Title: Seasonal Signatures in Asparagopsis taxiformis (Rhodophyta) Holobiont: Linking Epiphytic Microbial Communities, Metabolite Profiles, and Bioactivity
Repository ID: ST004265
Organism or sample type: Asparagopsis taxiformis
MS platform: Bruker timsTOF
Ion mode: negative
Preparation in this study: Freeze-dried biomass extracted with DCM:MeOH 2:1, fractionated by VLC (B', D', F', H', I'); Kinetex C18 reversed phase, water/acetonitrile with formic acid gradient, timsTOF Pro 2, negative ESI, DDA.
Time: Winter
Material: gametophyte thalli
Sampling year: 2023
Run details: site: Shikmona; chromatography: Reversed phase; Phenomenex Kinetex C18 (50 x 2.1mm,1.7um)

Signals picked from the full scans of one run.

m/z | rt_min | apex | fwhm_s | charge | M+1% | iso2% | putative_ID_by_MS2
421.1424 | 6.64 | 6.2e3 | 9 | - | - | - |
371.0726 | 6.64 | 5.7e3 | 7 | - | - | - |
115.0402 | 6.64 | 4.9e3 | 9 | - | - | - |
431.1704 | 6.64 | 4.1e3 | 7 | - | - | - |
261.1358 | 6.64 | 2.9e3 | 5 | - | - | - |
297.1531 | 6.67 | 6.5e3 | 11 | - | - | - |
350.2336 | 6.67 | 2.9e3 | 7 | - | - | - |
367.2159 | 6.69 | 1.6e4 | 7 | 1 | 18 | - |
265.1480 | 6.69 | 1.6e4 | 6 | - | - | - |
337.2056 | 6.73 | 6.3e3 | 6 | - | - | - |
328.2495 | 6.73 | 3.3e3 | 7 | - | - | - |
291.2001 | 6.76 | 9.9e3 | 9 | 1 | 16 | - |
263.1329 | 6.76 | 9.0e3 | 8 | 2 | 30 | - |
553.2691 | 6.76 | 6.6e3 | 7 | - | - | - |
269.2126 | 6.78 | 4.5e3 | 9 | - | - | - |
529.2578 | 6.80 | 5.6e3 | 7 | - | - | - |
269.1331 | 6.82 | 5.6e4 | 7 | 2 | 30 | - |
561.2542 | 6.82 | 1.1e4 | 7 | 1 | 30 | - |
539.2721 | 6.82 | 7.2e3 | 7 | 1 | 27 | - |
395.2443 | 6.82 | 6.8e3 | 6 | - | - | - |
244.0980 | 6.82 | 3.7e3 | 13 | - | - | - |
601.2472 | 6.82 | 3.2e3 | 6 | - | - | - |
276.1409 | 6.86 | 8.2e3 | 7 | 2 | 30 | - |
594.9638 | 6.88 | 4.3e3 | 6 | - | - | - |
270.1408 | 6.90 | 1.1e5 | 8 | 2 | 29 | - |
311.1688 | 6.90 | 2.4e4 | 9 | 1 | 19 | - |
563.2698 | 6.90 | 1.8e4 | 8 | 1 | 30 | 12 |
541.2877 | 6.90 | 1.3e4 | 8 | 1 | 30 | - |
603.2623 | 6.90 | 5.7e3 | 8 | - | - | - |
194.9062 | 6.90 | 3.6e3 | 47 | - | - | - |
669.2346 | 6.90 | 3.5e3 | 8 | - | - | - |
271.1400 | 6.92 | 1.3e4 | 9 | 2 | 23 | - |
351.2213 | 6.95 | 1.5e4 | 7 | 1 | 25 | - |
309.1745 | 6.97 | 5.4e3 | 5 | - | - | - |
305.2161 | 7.01 | 6.2e3 | 10 | - | - | - |
274.1815 | 7.01 | 4.1e3 | 9 | - | - | - |
199.1703 | 7.03 | 1.3e4 | 8 | - | - | - |
481.2579 | 7.06 | 3.9e4 | 7 | 1 | 24 | - | LPG 16:1, C22H43O9P [M-H]-
705.2129 | 7.06 | 5.7e3 | 11 | 1 | 26 | - |
503.2393 | 7.06 | 4.2e3 | 10 | - | - | - |
